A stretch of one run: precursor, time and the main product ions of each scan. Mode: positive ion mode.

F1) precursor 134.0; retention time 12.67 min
89.0; 25%
97.0; 27%
98.0; 23%
107.0; 15%
107.5; 15%
110.0; 22%
110.7; 7%
116.0; 49%
116.9; 18%
117.0; 21%
117.1; 16%
118.9; 19%
118.9; 4%
125.0; 44%
126.0; 18%
126.4; 7%
134.0; 100%

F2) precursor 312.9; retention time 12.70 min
64.4; 17%
90.6; 19%
98.9; 15%
100.5; 17%
114.4; 17%
117.7; 17%
155.4; 21%
247.1; 15%
247.9; 17%
254.0; 17%
255.9; 17%
258.9; 29%
260.9; 16%
261.9; 17%
263.4; 16%
266.9; 16%
269.9; 16%
272.0; 19%
276.9; 77%
288.9; 18%
292.4; 16%
294.9; 100%
295.9; 17%
296.0; 16%
297.9; 16%
299.9; 20%
300.9; 20%
312.9; 27%

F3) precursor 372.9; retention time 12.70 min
84.3; 24%
207.9; 25%
251.8; 24%
269.9; 20%
287.9; 20%
291.9; 19%
297.5; 19%
301.2; 25%
312.8; 24%
318.9; 23%
336.9; 36%
337.9; 18%
338.9; 22%
339.9; 22%
339.9; 24%
341.9; 19%
345.3; 18%
346.9; 24%
346.9; 19%
347.9; 29%
352.9; 24%
353.9; 21%
354.9; 100%
355.9; 33%
356.9; 36%
359.4; 21%
360.4; 20%
372.9; 21%

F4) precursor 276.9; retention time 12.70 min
57.6; 37%
70.7; 32%
132.9; 32%
134.9; 65%
149.0; 33%
161.0; 35%
162.9; 84%
165.9; 32%
180.9; 100%
198.9; 36%
199.0; 79%
212.9; 31%
213.9; 34%
215.9; 37%
229.9; 41%
231.0; 42%
235.0; 57%
236.0; 77%
242.9; 35%
243.9; 38%
248.9; 31%
252.9; 40%
254.9; 36%
258.0; 35%
258.0; 31%
261.4; 38%
275.2; 32%
277.2; 32%

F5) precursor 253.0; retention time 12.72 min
56.0; 9%
59.1; 10%
95.9; 10%
103.1; 10%
106.9; 9%
116.4; 9%
118.3; 9%
140.0; 10%
164.0; 12%
173.0; 11%
176.9; 9%
198.9; 30%
199.9; 10%
206.9; 10%
212.9; 10%
216.9; 50%
217.9; 9%
220.0; 11%
220.9; 10%
225.1; 10%
230.9; 10%
232.5; 9%
235.0; 100%
236.0; 20%
236.9; 17%
250.9; 9%
252.9; 9%
252.9; 57%

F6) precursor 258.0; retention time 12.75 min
73.5; 38%
116.7; 41%
122.6; 35%
134.0; 100%
139.1; 37%
146.9; 36%
159.2; 35%
164.0; 37%
167.9; 31%
173.0; 35%
173.0; 50%
178.0; 33%
196.9; 56%
199.5; 42%
208.9; 36%
210.1; 47%
212.5; 34%
213.4; 35%
216.9; 32%
224.4; 68%
226.9; 34%
232.9; 39%
232.9; 38%
237.9; 33%
238.0; 31%
242.9; 37%
253.0; 36%
255.9; 51%

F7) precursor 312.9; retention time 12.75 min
52.8; 17%
155.9; 16%
199.0; 17%
222.9; 18%
232.4; 19%
234.9; 16%
237.9; 23%
246.9; 22%
248.4; 16%
248.7; 16%
256.6; 16%
260.9; 19%
269.9; 18%
269.9; 19%
270.9; 18%
272.9; 19%
273.4; 22%
276.9; 26%
277.9; 21%
278.9; 29%
281.4; 20%
282.9; 27%
291.9; 18%
294.9; 100%
298.4; 18%
309.9; 19%
312.9; 46%
312.9; 21%

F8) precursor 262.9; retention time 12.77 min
100.0; 27%
131.0; 32%
137.1; 30%
153.0; 32%
179.4; 33%
182.9; 44%
184.9; 30%
187.4; 30%
198.9; 51%
200.0; 27%
202.0; 28%
202.9; 33%
202.9; 30%
214.1; 26%
226.9; 71%
227.4; 29%
230.1; 28%
234.9; 63%
239.5; 26%
241.9; 28%
242.9; 33%
244.9; 100%
245.9; 30%
246.0; 33%
246.9; 28%
249.9; 37%
250.4; 34%
263.0; 36%

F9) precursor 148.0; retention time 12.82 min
67.0; 24%
69.3; 47%
83.8; 14%
89.9; 37%
99.0; 56%
107.5; 48%
116.0; 44%
116.5; 58%
123.1; 51%
125.5; 63%
130.0; 53%
130.0; 42%
131.0; 31%
132.0; 58%
134.0; 61%
134.5; 49%
135.5; 62%
136.0; 55%
138.0; 44%
140.0; 67%
143.0; 69%
143.5; 100%
144.0; 57%
145.5; 56%
146.1; 56%
146.4; 17%
148.0; 41%
148.0; 42%

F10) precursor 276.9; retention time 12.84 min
67.4; 39%
126.9; 42%
134.9; 45%
140.9; 30%
142.1; 38%
162.9; 35%
166.3; 38%
176.9; 38%
179.1; 33%
180.9; 55%
185.0; 36%
192.9; 30%
199.0; 100%
199.0; 43%
206.2; 31%
212.9; 31%
214.9; 30%
217.9; 39%
218.9; 47%
222.9; 52%
228.9; 39%
235.0; 39%
255.0; 30%
256.9; 54%
258.0; 39%
270.4; 34%
276.9; 35%
277.2; 39%

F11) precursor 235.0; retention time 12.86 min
109.0; 26%
143.0; 25%
157.0; 22%
162.2; 20%
165.6; 26%
169.0; 21%
175.0; 22%
177.6; 24%
178.9; 19%
180.9; 31%
182.9; 22%
184.6; 23%
185.4; 23%
188.9; 28%
191.4; 22%
191.9; 25%
198.9; 74%
203.9; 20%
206.0; 23%
210.0; 25%
211.0; 25%
213.9; 22%
216.4; 20%
216.9; 69%
218.9; 30%
223.0; 25%
234.9; 100%
235.0; 45%

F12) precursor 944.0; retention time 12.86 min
458.8; 15%
541.8; 4%
672.2; 14%
714.4; 17%
768.7; 20%
859.7; 13%
879.6; 5%
908.2; 12%
928.0; 7%
934.8; 8%
939.6; 10%
941.5; 9%
942.0; 8%
943.6; 16%
944.0; 100%
944.2; 12%

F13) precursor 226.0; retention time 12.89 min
64.7; 29%
71.5; 26%
94.1; 24%
123.0; 28%
139.0; 26%
143.0; 25%
158.0; 22%
159.0; 27%
159.5; 26%
162.9; 23%
167.0; 48%
171.0; 23%
175.0; 28%
183.1; 34%
185.0; 100%
186.0; 32%
187.9; 28%
189.1; 22%
193.9; 30%
203.0; 27%
206.6; 23%
208.0; 34%
210.0; 23%
214.9; 22%
215.6; 22%
218.9; 23%
219.0; 31%
226.0; 25%

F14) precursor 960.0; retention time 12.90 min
672.7; 15%
743.2; 5%
746.9; 7%
761.2; 5%
761.7; 10%
806.7; 8%
822.0; 7%
824.6; 11%
845.9; 6%
852.1; 8%
871.7; 13%
878.1; 11%
889.7; 15%
890.6; 5%
896.1; 10%
936.3; 9%
947.6; 6%
958.0; 8%
960.0; 100%

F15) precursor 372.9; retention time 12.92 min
108.5; 29%
179.3; 44%
182.1; 44%
199.0; 30%
273.9; 27%
286.9; 56%
299.9; 37%
304.9; 32%
308.9; 40%
310.9; 39%
318.8; 36%
318.9; 29%
320.9; 32%
324.2; 33%
324.9; 49%
329.9; 42%
336.9; 34%
342.9; 37%
344.6; 32%
350.0; 54%
354.9; 100%
355.9; 73%
355.9; 34%
356.9; 34%
360.9; 40%
369.9; 44%
372.9; 53%
373.0; 34%

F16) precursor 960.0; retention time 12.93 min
224.5; 8%
804.1; 18%
820.2; 11%
860.0; 19%
878.9; 12%
896.9; 12%
897.2; 12%
900.5; 10%
933.6; 16%
945.1; 4%
957.1; 9%
958.0; 10%
960.0; 100%
960.1; 13%
960.2; 19%

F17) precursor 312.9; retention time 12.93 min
147.1; 23%
161.1; 30%
186.8; 23%
206.9; 25%
214.1; 30%
225.4; 26%
233.9; 25%
239.8; 28%
243.4; 34%
243.9; 25%
248.9; 28%
252.9; 23%
253.4; 31%
258.9; 54%
260.9; 23%
270.4; 27%
273.4; 25%
273.9; 60%
276.9; 59%
277.9; 38%
290.9; 22%
294.9; 100%
295.9; 33%
296.9; 25%
297.9; 33%
300.9; 23%
306.9; 28%
312.9; 98%

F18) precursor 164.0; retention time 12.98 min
61.7; 20%
87.0; 26%
89.0; 23%
107.0; 26%
108.0; 24%
116.0; 39%
116.9; 21%
118.9; 21%
118.9; 21%
120.1; 20%
123.0; 15%
125.0; 18%
125.1; 11%
129.3; 21%
134.0; 100%
134.5; 20%
136.9; 23%
143.0; 29%
144.0; 39%
146.0; 19%
152.9; 15%
155.0; 26%
156.0; 18%
157.0; 17%
164.0; 21%

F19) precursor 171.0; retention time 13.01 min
67.1; 16%
83.9; 22%
89.0; 29%
89.5; 22%
115.9; 16%
116.0; 20%
116.9; 17%
119.0; 18%
125.0; 50%
128.5; 22%
130.0; 14%
132.0; 16%
134.0; 29%
134.5; 28%
134.9; 100%
135.9; 29%
143.0; 29%
150.0; 29%
152.5; 25%
153.0; 45%
154.0; 15%
155.0; 17%
155.9; 19%
157.0; 17%
158.0; 15%
162.9; 21%
164.0; 32%
171.0; 37%

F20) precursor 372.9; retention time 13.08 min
150.7; 18%
180.9; 19%
191.7; 24%
205.1; 19%
227.9; 21%
230.9; 33%
280.7; 26%
312.9; 21%
318.9; 45%
319.4; 22%
324.9; 17%
327.9; 32%
329.9; 24%
336.9; 85%
336.9; 22%
337.9; 17%
339.9; 24%
344.4; 20%
346.9; 21%
353.4; 31%
354.9; 100%
355.9; 16%
356.9; 18%
361.9; 20%
368.9; 34%
372.8; 21%
372.9; 26%
373.0; 23%

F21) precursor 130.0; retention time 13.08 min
106.5; 57%
107.5; 48%
107.5; 57%
110.0; 57%
115.5; 21%
116.9; 39%
116.9; 100%
117.0; 10%
118.9; 62%
130.0; 39%
130.1; 51%
130.2; 31%

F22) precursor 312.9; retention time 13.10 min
74.5; 15%
176.5; 13%
207.2; 15%
222.8; 14%
234.0; 13%
237.9; 15%
240.0; 13%
242.7; 13%
245.5; 17%
253.9; 13%
258.9; 20%
260.9; 13%
263.4; 23%
269.9; 14%
274.9; 13%
275.9; 16%
276.9; 15%
280.4; 14%
285.9; 14%
286.9; 13%
290.9; 14%
294.9; 100%
295.9; 27%
296.9; 23%
300.3; 13%
300.4; 16%
308.2; 16%
312.9; 49%

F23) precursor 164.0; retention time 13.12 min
79.3; 15%
98.0; 14%
107.0; 15%
107.5; 20%
108.9; 15%
116.0; 39%
116.4; 19%
116.5; 36%
116.9; 15%
117.0; 18%
125.0; 40%
125.5; 20%
126.0; 21%
131.5; 15%
134.0; 100%
134.5; 18%
134.9; 18%
136.9; 15%
137.0; 14%
143.0; 39%
144.0; 31%
144.7; 14%
145.9; 19%
152.9; 28%
153.0; 17%
154.0; 15%
154.9; 18%
164.0; 31%

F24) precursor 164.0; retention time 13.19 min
46.3; 12%
89.0; 15%
97.0; 15%
98.0; 14%
107.0; 21%
107.5; 20%
116.0; 56%
116.5; 19%
117.1; 14%
122.9; 15%
125.0; 27%
126.5; 19%
127.9; 15%
134.0; 100%
135.0; 21%
135.9; 13%
136.5; 16%
136.9; 15%
137.0; 17%
143.0; 78%
143.5; 20%
145.5; 17%
147.5; 16%
152.8; 13%
152.9; 14%
153.9; 12%
164.0; 22%
164.1; 18%

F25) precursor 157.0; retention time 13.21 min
45.0; 15%
56.9; 15%
88.9; 17%
97.0; 15%
98.0; 15%
99.0; 19%
107.0; 39%
107.0; 17%
107.0; 24%
107.5; 19%
110.1; 15%
116.0; 45%
116.9; 16%
117.0; 63%
125.0; 100%
125.0; 18%
125.4; 21%
125.5; 18%
130.5; 20%
133.0; 23%
134.0; 93%
135.0; 17%
138.9; 17%
143.0; 17%
143.0; 50%
143.5; 19%
143.6; 18%
154.5; 16%

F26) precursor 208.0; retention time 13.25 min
64.9; 36%
105.0; 33%
114.9; 44%
134.9; 33%
140.1; 56%
142.9; 35%
147.0; 29%
147.0; 47%
148.5; 29%
153.0; 35%
155.0; 38%
165.0; 35%
167.0; 100%
168.9; 51%
169.4; 46%
175.0; 28%
177.0; 32%
181.2; 21%
185.0; 71%
185.0; 31%
187.5; 49%
187.9; 40%
191.9; 44%
193.5; 32%
195.0; 63%
197.0; 49%
198.1; 38%
204.0; 28%

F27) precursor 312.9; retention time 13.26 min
91.6; 23%
154.3; 22%
185.0; 22%
207.6; 28%
233.2; 31%
247.9; 22%
255.9; 24%
258.9; 47%
261.9; 33%
265.9; 29%
269.4; 31%
270.9; 27%
276.9; 73%
277.9; 28%
278.9; 22%
281.9; 22%
291.5; 27%
291.9; 29%
294.9; 100%
296.9; 23%
299.9; 26%
300.4; 22%
301.9; 24%
302.4; 25%
305.4; 28%
308.9; 24%
312.9; 55%
313.0; 29%

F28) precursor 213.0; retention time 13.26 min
98.0; 30%
107.0; 80%
116.0; 43%
116.0; 28%
116.9; 39%
118.9; 44%
119.0; 30%
125.0; 71%
126.0; 28%
126.0; 26%
134.0; 100%
134.0; 26%
134.5; 25%
136.9; 26%
139.0; 28%
141.0; 29%
143.0; 82%
152.0; 25%
152.9; 28%
164.0; 52%
164.5; 33%
165.0; 31%
173.0; 73%
175.0; 26%
193.9; 26%
195.0; 41%
201.0; 28%
212.9; 31%

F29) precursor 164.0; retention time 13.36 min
54.4; 28%
63.0; 27%
89.0; 20%
105.0; 18%
107.0; 22%
108.0; 28%
112.0; 29%
116.0; 52%
116.9; 21%
118.0; 33%
125.0; 23%
125.4; 18%
127.9; 24%
134.0; 100%
134.5; 39%
135.0; 55%
136.0; 25%
143.0; 54%
144.0; 32%
144.5; 32%
145.5; 23%
146.9; 21%
152.9; 20%
153.5; 25%
155.0; 22%
156.0; 19%
157.0; 15%
164.0; 25%

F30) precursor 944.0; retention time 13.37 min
518.0; 6%
611.5; 9%
701.0; 5%
716.1; 6%
726.7; 11%
786.6; 12%
787.2; 14%
801.7; 6%
817.6; 5%
825.3; 5%
827.5; 2%
831.8; 12%
834.2; 4%
864.6; 6%
876.3; 7%
889.4; 7%
930.7; 3%
933.2; 7%
944.0; 100%

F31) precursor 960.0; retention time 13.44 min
52.7; 31%
197.0; 19%
228.1; 23%
715.2; 23%
726.8; 14%
814.2; 34%
834.6; 18%
895.3; 11%
898.6; 23%
913.0; 5%
914.2; 4%
916.1; 5%
918.1; 10%
956.7; 17%
958.0; 14%
958.4; 27%
960.0; 100%
960.1; 19%

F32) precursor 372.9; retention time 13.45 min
69.5; 31%
82.1; 27%
129.1; 26%
171.9; 51%
199.0; 31%
267.0; 30%
305.1; 24%
311.9; 30%
313.9; 24%
318.9; 41%
320.9; 29%
325.8; 27%
327.4; 28%
329.9; 27%
336.9; 32%
337.9; 26%
344.9; 29%
347.2; 29%
347.9; 28%
350.9; 66%
354.9; 100%
355.9; 51%
356.9; 60%
357.9; 29%
372.9; 53%
372.9; 27%
372.9; 50%
373.2; 29%

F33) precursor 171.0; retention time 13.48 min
60.3; 28%
87.7; 22%
89.2; 29%
91.3; 22%
107.0; 25%
109.2; 28%
110.5; 24%
116.0; 28%
116.5; 27%
116.9; 22%
121.4; 22%
125.0; 53%
128.0; 22%
128.5; 29%
132.8; 22%
134.0; 80%
134.1; 28%
134.5; 25%
136.9; 33%
143.0; 100%
145.0; 22%
146.0; 27%
149.1; 25%
151.0; 24%
155.0; 30%
155.1; 25%
160.0; 21%
171.0; 23%

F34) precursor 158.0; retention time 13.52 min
82.5; 19%
98.0; 19%
98.0; 18%
107.0; 20%
107.0; 58%
108.0; 20%
114.0; 16%
116.0; 67%
116.5; 19%
117.0; 28%
118.0; 18%
123.1; 15%
125.0; 39%
125.0; 26%
125.0; 20%
125.5; 52%
126.0; 21%
126.0; 16%
131.5; 15%
134.0; 100%
134.9; 16%
135.0; 22%
135.5; 22%
136.5; 18%
143.0; 68%
144.0; 46%
145.5; 21%
156.0; 18%

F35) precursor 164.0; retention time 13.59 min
79.6; 14%
98.0; 16%
98.0; 13%
107.0; 27%
113.5; 21%
116.0; 22%
116.5; 19%
116.9; 14%
118.0; 12%
118.9; 15%
119.0; 8%
121.0; 19%
125.0; 63%
125.5; 9%
126.0; 17%
134.0; 100%
134.5; 20%
134.9; 11%
137.4; 19%
138.9; 10%
143.0; 18%
143.0; 28%
145.5; 20%
146.0; 14%
152.7; 14%
155.0; 17%
164.0; 17%
164.0; 16%

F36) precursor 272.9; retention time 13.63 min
80.0; 42%
112.9; 37%
125.8; 42%
129.1; 51%
158.9; 44%
168.9; 48%
171.0; 35%
174.9; 40%
179.5; 36%
188.9; 50%
191.4; 41%
202.2; 48%
212.9; 45%
214.9; 46%
216.9; 68%
227.0; 43%
232.9; 36%
233.9; 43%
235.0; 44%
237.0; 54%
239.9; 100%
242.9; 37%
244.9; 83%
252.4; 47%
252.9; 59%
261.4; 44%
267.9; 44%
269.9; 45%

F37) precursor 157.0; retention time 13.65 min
83.9; 14%
87.5; 12%
89.2; 14%
98.0; 14%
107.0; 33%
107.0; 27%
108.5; 13%
111.0; 16%
112.0; 12%
115.9; 13%
116.0; 37%
116.5; 18%
117.0; 33%
121.0; 13%
122.1; 15%
125.0; 85%
133.9; 13%
134.0; 100%
134.9; 15%
135.0; 15%
136.0; 20%
139.0; 15%
143.0; 54%
143.5; 16%
145.5; 32%
153.0; 24%
154.5; 14%
157.0; 15%

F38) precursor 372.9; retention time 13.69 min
113.1; 21%
196.3; 19%
242.9; 20%
250.9; 19%
261.3; 19%
275.9; 19%
277.9; 20%
303.4; 19%
304.4; 18%
315.4; 20%
316.9; 17%
318.9; 19%
319.9; 19%
320.9; 17%
321.9; 17%
329.9; 22%
330.4; 26%
330.9; 21%
336.9; 36%
347.8; 22%
354.9; 100%
355.1; 21%
355.9; 26%
356.9; 33%
356.9; 18%
363.4; 22%
372.9; 57%
373.2; 20%

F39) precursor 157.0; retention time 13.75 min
57.2; 15%
107.0; 32%
107.0; 24%
107.5; 16%
107.9; 22%
108.5; 14%
113.5; 15%
115.5; 18%
116.0; 58%
116.5; 19%
117.0; 16%
120.3; 15%
121.5; 16%
125.0; 60%
125.5; 16%
126.0; 17%
134.0; 100%
134.4; 15%
134.5; 32%
135.0; 32%
136.0; 16%
143.0; 40%
143.5; 16%
143.6; 15%
144.0; 18%
147.0; 15%
152.9; 16%
154.5; 15%

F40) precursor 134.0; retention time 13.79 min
82.0; 26%
89.0; 28%
98.0; 29%
107.0; 33%
107.0; 25%
114.0; 25%
114.1; 16%
115.0; 15%
116.0; 66%
116.9; 19%
125.0; 18%
126.0; 32%
133.9; 14%
134.0; 100%
134.2; 8%

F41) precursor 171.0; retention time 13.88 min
76.6; 30%
84.4; 39%
98.0; 39%
107.0; 41%
116.0; 37%
123.4; 24%
125.0; 100%
125.5; 30%
126.0; 37%
130.0; 37%
130.6; 30%
134.0; 62%
134.6; 47%
134.9; 56%
135.0; 39%
135.9; 32%
137.0; 30%
137.9; 37%
143.0; 30%
143.5; 29%
146.0; 37%
149.0; 32%
153.0; 37%
153.0; 29%
155.0; 26%
158.1; 34%
164.0; 33%
171.0; 28%

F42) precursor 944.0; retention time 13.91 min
376.0; 6%
718.1; 8%
834.6; 8%
837.7; 10%
849.7; 6%
855.2; 15%
855.6; 25%
858.6; 14%
875.6; 16%
909.6; 12%
933.3; 8%
940.3; 13%
941.0; 13%
944.0; 100%

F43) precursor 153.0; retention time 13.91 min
78.3; 39%
89.5; 48%
98.5; 33%
107.0; 41%
114.0; 66%
114.0; 54%
116.9; 76%
128.5; 32%
129.0; 46%
130.6; 41%
134.9; 100%
136.9; 45%
143.0; 58%
152.9; 45%
153.0; 49%
153.0; 37%
153.1; 40%

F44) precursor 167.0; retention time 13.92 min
59.9; 14%
82.5; 18%
95.9; 39%
108.9; 21%
118.9; 25%
122.0; 28%
124.5; 39%
125.0; 34%
126.0; 100%
130.0; 23%
132.9; 30%
134.0; 43%
134.6; 22%
134.9; 63%
142.3; 8%
144.0; 28%
144.5; 37%
149.2; 14%
150.0; 22%
150.0; 23%
154.5; 41%
156.1; 55%

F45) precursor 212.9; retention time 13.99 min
99.9; 10%
102.3; 12%
105.0; 13%
107.0; 30%
108.0; 12%
115.0; 11%
116.0; 23%
116.0; 15%
116.0; 10%
125.0; 33%
125.0; 11%
126.0; 12%
134.0; 100%
134.5; 12%
135.0; 13%
143.0; 11%
143.9; 15%
145.0; 12%
146.0; 11%
162.0; 15%
164.0; 28%
165.0; 11%
166.0; 12%
173.0; 31%
182.9; 12%
187.4; 11%
197.0; 13%
213.0; 14%

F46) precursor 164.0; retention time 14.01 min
91.7; 27%
101.0; 29%
107.0; 25%
108.0; 28%
116.0; 69%
116.9; 16%
117.0; 21%
117.7; 17%
118.0; 34%
122.0; 19%
125.0; 65%
128.9; 22%
129.4; 27%
134.0; 100%
134.1; 31%
134.5; 24%
135.0; 20%
138.9; 20%
140.0; 23%
142.0; 19%
142.9; 22%
143.0; 41%
146.0; 24%
153.0; 25%
155.0; 30%
158.9; 18%
162.1; 17%
164.0; 50%

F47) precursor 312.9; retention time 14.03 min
82.5; 20%
123.4; 28%
131.9; 20%
186.9; 31%
240.9; 27%
247.9; 18%
255.9; 33%
260.9; 24%
262.9; 26%
268.9; 23%
269.9; 18%
272.9; 18%
276.4; 29%
276.9; 100%
277.0; 18%
277.9; 30%
284.9; 23%
290.9; 22%
291.4; 26%
291.9; 20%
294.0; 19%
294.9; 75%
297.0; 21%
297.9; 20%
299.9; 21%
301.9; 25%
309.9; 29%
312.9; 62%

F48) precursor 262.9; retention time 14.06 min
79.7; 27%
80.1; 31%
88.7; 24%
174.0; 26%
175.0; 26%
182.9; 27%
183.0; 27%
186.8; 26%
198.9; 42%
200.9; 39%
202.9; 30%
206.9; 29%
211.9; 30%
213.9; 26%
216.9; 27%
218.9; 28%
219.9; 28%
226.9; 66%
230.9; 34%
231.9; 30%
232.9; 40%
234.4; 27%
235.0; 38%
239.9; 27%
242.9; 26%
244.9; 100%
250.5; 34%
262.9; 43%

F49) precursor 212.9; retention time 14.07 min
55.9; 23%
80.5; 25%
108.0; 33%
110.1; 29%
116.0; 31%
125.0; 66%
126.0; 24%
127.0; 26%
129.0; 23%
134.0; 100%
135.0; 25%
137.4; 25%
139.0; 45%
139.9; 25%
143.0; 64%
155.0; 26%
164.0; 26%
164.9; 51%
169.0; 24%
173.0; 25%
173.5; 31%
175.9; 29%
191.6; 29%
192.4; 24%
195.9; 25%
199.2; 23%
210.0; 27%
213.0; 43%

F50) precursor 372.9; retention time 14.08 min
65.5; 15%
177.4; 16%
199.0; 15%
209.6; 15%
234.4; 15%
242.9; 15%
256.6; 15%
272.8; 19%
300.4; 17%
315.6; 21%
318.9; 14%
318.9; 20%
320.9; 17%
323.8; 15%
331.0; 15%
336.9; 40%
336.9; 15%
337.9; 18%
344.9; 14%
348.9; 15%
350.4; 14%
354.9; 100%
355.9; 16%
356.9; 18%
360.9; 14%
362.4; 15%
368.9; 16%
371.4; 15%

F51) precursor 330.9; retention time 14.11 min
57.4; 42%
72.9; 38%
120.6; 39%
175.0; 45%
183.1; 43%
201.0; 42%
212.9; 36%
222.9; 36%
252.1; 58%
254.4; 47%
263.9; 39%
268.9; 36%
270.9; 36%
281.4; 37%
289.4; 40%
291.4; 41%
293.8; 38%
293.9; 100%
294.9; 39%
294.9; 43%
299.4; 41%
305.4; 44%
309.9; 50%
310.9; 39%
314.4; 44%
316.9; 43%
324.9; 64%
329.0; 52%

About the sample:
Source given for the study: mouse
Acquired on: maXis
Study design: Mass spectrometry of mouse samples from a maternal immune stimulation model of autism. Samples cover feces, intestine, cecum, brain and serum, plus plant feed and control runs.
Study: Autism MIA mouse model 20140808
